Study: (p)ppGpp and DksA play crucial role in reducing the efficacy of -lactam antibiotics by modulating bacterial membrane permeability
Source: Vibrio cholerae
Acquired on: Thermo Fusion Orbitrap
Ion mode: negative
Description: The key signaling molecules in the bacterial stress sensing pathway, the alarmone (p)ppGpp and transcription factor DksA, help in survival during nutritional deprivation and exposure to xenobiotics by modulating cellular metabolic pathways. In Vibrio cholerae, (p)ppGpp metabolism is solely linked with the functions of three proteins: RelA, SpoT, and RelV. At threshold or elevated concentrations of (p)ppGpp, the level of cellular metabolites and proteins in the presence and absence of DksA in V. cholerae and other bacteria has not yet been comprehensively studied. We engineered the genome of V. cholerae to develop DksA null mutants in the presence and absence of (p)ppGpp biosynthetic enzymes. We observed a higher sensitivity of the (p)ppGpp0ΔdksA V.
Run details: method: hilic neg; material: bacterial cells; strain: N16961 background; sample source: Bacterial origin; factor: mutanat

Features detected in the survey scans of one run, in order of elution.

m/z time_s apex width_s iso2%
620.0539 367 1.8e4 7 -
125.8990 367 1.7e4 11 -
110.9851 367 1.6e4 9 -
298.0335 367 1.5e4 9 -
284.0543 367 1.5e4 9 -
345.0709 367 1.4e4 7 -
186.0407 367 1.3e4 16 -
146.0863 367 1.2e4 11 -
208.0017 367 1.1e4 9 -
281.9790 368 5.4e4 19 -
304.1152 368 3.8e4 12 -
475.1307 368 3.3e4 7 -
215.0674 368 3.3e4 12 -
417.0920 368 3.1e4 7 -
354.0616 368 3.0e4 7 -
618.0859 368 2.6e4 9 -
142.0508 368 2.3e4 14 -
192.9907 368 2.1e4 11 -
203.0674 368 2.1e4 11 -
447.1024 368 1.8e4 9 -
334.1258 368 1.8e4 9 -
171.0774 368 1.6e4 11 -
266.0050 368 1.6e4 18 -
246.0175 368 1.5e4 26 -
451.9770 368 1.4e4 9 -
330.0610 368 1.3e4 14 -
302.0285 368 1.2e4 9 -
186.0772 368 1.2e4 7 -
242.9913 368 9.8e3 18 -
98.9557 368 8.8e3 11 -
735.3068 368 8.2e3 7 -
434.0710 368 7.3e3 14 -
338.0666 370 5.2e4 7 -
166.9750 370 4.7e4 18 -
571.1284 370 4.6e4 7 -
444.0319 370 4.3e4 7 -
513.1229 370 4.2e4 9 -
405.0917 370 3.0e4 7 -
463.0973 370 2.9e4 7 -
287.0175 370 2.8e4 9 -
406.0759 370 2.6e4 7 -
271.0340 370 2.0e4 9 -
367.1492 370 1.5e4 7 -
326.9794 370 1.5e4 12 -
266.9583 370 1.4e4 12 -
493.1087 370 1.3e4 14 -
196.9762 370 1.2e4 23 -
96.0089 370 9.1e3 48 -
243.0276 370 6.0e3 11 -
318.5118 372 5.5e4 7 -
588.6560 372 5.4e4 7 -
442.0526 372 5.1e4 9 -
305.0281 372 4.7e4 11 -
343.0202 372 4.0e4 7 -
268.9162 372 3.5e4 14 -
472.0627 372 2.5e4 9 -
493.0268 372 2.2e4 7 -
313.0446 372 2.0e4 11 -
270.9318 372 1.5e4 11 -
336.9733 372 1.5e4 9 -
638.0310 372 1.5e4 7 -
261.0730 372 1.4e4 7 -
329.0306 372 1.4e4 14 -
258.9855 372 1.3e4 12 -
396.9944 372 1.2e4 12 -
436.9660 372 9.7e3 9 -
286.0335 372 9.6e3 7 -
283.1050 372 8.8e3 11 -
153.9910 372 7.4e3 9 -
308.9784 374 5.8e4 11 -
459.0312 374 5.8e4 12 -
201.0881 374 5.7e4 9 -
231.0987 374 4.8e4 18 -
211.0014 374 4.7e4 16 -
363.0336 374 3.6e4 9 -
291.0836 374 3.3e4 21 -
213.0881 374 2.5e4 9 -
530.0683 374 2.3e4 9 -
174.9883 374 2.1e4 7 -
310.9940 374 2.0e4 9 -
283.0703 374 1.8e4 9 -
136.9644 374 1.8e4 28 -
328.9373 374 1.3e4 12 -
468.9921 374 1.1e4 7 -
274.0337 374 1.0e4 9 -
273.1207 374 7.6e3 12 -
583.0584 374 7.5e3 11 -
304.9238 374 7.2e3 11 -
496.9869 374 7.1e3 11 -
229.0830 374 6.6e3 7 -
290.0996 375 5.8e4 9 -
368.9995 375 5.5e4 11 -
560.0789 375 5.4e4 9 -
332.9552 375 5.0e4 9 -
358.0547 375 4.6e4 9 -
173.0090 375 4.1e4 30 -
288.9969 375 2.3e4 9 -
526.9975 375 2.1e4 11 -
456.0315 375 1.9e4 9 -
334.9524 375 1.7e4 9 -
